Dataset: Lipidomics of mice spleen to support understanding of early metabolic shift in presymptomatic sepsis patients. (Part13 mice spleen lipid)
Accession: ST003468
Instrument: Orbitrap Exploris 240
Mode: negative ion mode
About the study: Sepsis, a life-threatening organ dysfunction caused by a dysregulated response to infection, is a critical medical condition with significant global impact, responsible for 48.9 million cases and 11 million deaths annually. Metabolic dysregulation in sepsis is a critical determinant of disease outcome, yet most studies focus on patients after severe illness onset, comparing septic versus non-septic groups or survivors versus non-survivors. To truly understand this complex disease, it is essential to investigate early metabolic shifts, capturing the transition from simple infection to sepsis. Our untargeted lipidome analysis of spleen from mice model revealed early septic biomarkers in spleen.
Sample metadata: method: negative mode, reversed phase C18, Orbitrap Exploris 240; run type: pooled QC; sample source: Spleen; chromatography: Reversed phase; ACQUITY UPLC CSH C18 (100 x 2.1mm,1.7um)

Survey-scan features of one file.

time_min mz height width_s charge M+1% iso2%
2.91 795.031 5.9e5 8 - - -
2.91 699.124 4.8e5 8 - - -
2.91 772.992 4.7e5 8 - - -
2.91 804.058 4.3e5 9 - - -
2.91 741.135 3.8e5 5 - - -
2.91 502.859 3.2e5 6 - - -
2.92 769.995 8.6e5 8 - - -
2.92 203.074 7.9e5 5 - - -
2.92 773.990 6.3e5 8 - - -
2.92 699.049 5.1e5 6 1 57 67
2.92 1315.197 4.8e5 6 - - -
2.92 634.153 4.6e5 5 - - -
2.92 689.138 3.9e5 5 - - -
2.92 690.138 3.7e5 5 - - -
2.92 697.127 3.4e5 8 - - -
2.92 822.064 3.1e5 6 - - -
2.92 1271.231 2.8e5 8 - - -
2.92 1307.204 2.2e5 5 - - -
2.93 299.043 1.8e6 5 1 19 -
2.93 203.087 1.5e6 6 - - -
2.93 225.025 1.4e6 5 - - -
2.93 635.150 1.3e6 5 - - -
2.93 636.151 9.3e5 5 1 55 29
2.93 433.102 7.8e5 5 1 36 -
2.93 709.078 6.6e5 5 1 58 -
2.93 732.023 5.2e5 8 1 47 -
2.93 777.103 4.3e5 7 - - -
2.94 224.027 1.8e6 5 - - -
2.94 317.072 9.2e5 5 - - -
2.94 680.158 6.6e5 6 - - -
2.94 315.057 5.7e5 5 - - -
2.94 201.071 5.0e5 5 - - -
2.94 739.081 4.9e5 6 - - -
2.94 672.149 4.3e5 6 - - -
2.94 285.065 3.7e5 5 - - -
2.94 760.023 3.4e5 7 - - -
2.94 744.088 3.4e5 4 - - -
2.94 227.494 3.3e5 5 - - -
2.94 794.109 3.3e5 8 - - -
2.94 758.073 3.3e5 9 - - -
2.94 691.133 3.3e5 5 - - -
2.94 434.872 2.6e5 40 - - -
2.94 357.085 2.0e5 5 - - -
2.95 794.030 8.0e5 8 - - -
2.95 288.937 5.9e5 5 - - -
2.95 738.081 5.8e5 6 - - -
2.95 359.083 5.7e5 5 - - -
2.95 769.129 4.3e5 7 1 71 -
2.95 793.110 3.9e5 8 - - -
2.95 812.034 2.1e5 8 - - -
2.96 729.120 1.8e6 8 - - -
2.96 1313.199 1.4e6 8 1 59 -
2.96 771.992 1.0e6 8 - - -
2.96 757.025 6.8e5 8 1 51 -
2.96 581.140 5.1e5 3 - - -
2.96 1295.273 3.2e5 6 - - -
2.97 655.068 6.1e5 6 1 66 -
2.97 776.105 3.8e5 8 - - -
2.97 797.027 3.1e5 4 - - -
2.97 806.057 2.4e5 3 - - -
2.98 742.052 3.7e5 10 1 60 -
2.98 570.847 2.8e5 3 - - -
2.98 767.052 2.7e5 3 - - -
2.99 745.116 1.4e6 7 1 59 52
2.99 749.043 5.8e5 9 1 38 -
2.99 805.058 2.6e5 3 - - -
3.01 756.075 1.6e6 9 1 44 -
3.01 711.073 3.8e5 8 1 56 -
3.01 991.419 3.7e5 3 1 91 45
3.01 752.081 2.2e5 5 1 53 -
3.02 518.142 9.3e5 3 1 20 94
3.02 954.281 5.4e5 6 1 87 83
3.02 964.311 4.6e5 3 1 70 58
3.02 935.357 4.3e5 6 1 77 42
3.02 384.161 4.2e5 6 - - -
3.02 522.136 2.9e5 4 - - -
3.03 492.194 1.2e6 3 1 22 28
3.03 473.270 6.7e5 3 1 23 -
3.03 631.078 5.7e5 5 1 45 50
3.03 502.223 5.6e5 4 1 30 -
3.03 486.159 2.9e5 4 1 20 -
3.03 445.275 2.9e5 3 - - -
3.04 505.051 9.4e5 5 1 45 34
3.04 791.123 4.6e5 4 1 64 57
3.04 505.172 2.6e5 3 1 27 -
3.04 480.170 2.0e5 3 - - -
3.05 299.026 5.4e5 4 - - -
3.05 431.032 4.4e5 5 1 36 29
3.05 355.158 4.0e5 5 1 30 -
3.05 421.226 3.6e5 5 - - -
3.05 521.082 3.3e5 5 - - -
3.05 426.103 3.2e5 4 - - -
3.05 374.132 2.9e5 4 1 33 30
3.05 644.105 2.6e5 5 - - -
3.05 476.085 2.5e5 5 - - -
3.05 374.045 2.4e5 5 - - -
3.05 731.065 2.4e5 5 - - -
3.05 467.190 2.3e5 5 - - -
3.06 641.107 1.5e6 3 - - -
3.06 416.074 1.1e6 5 1 21 99
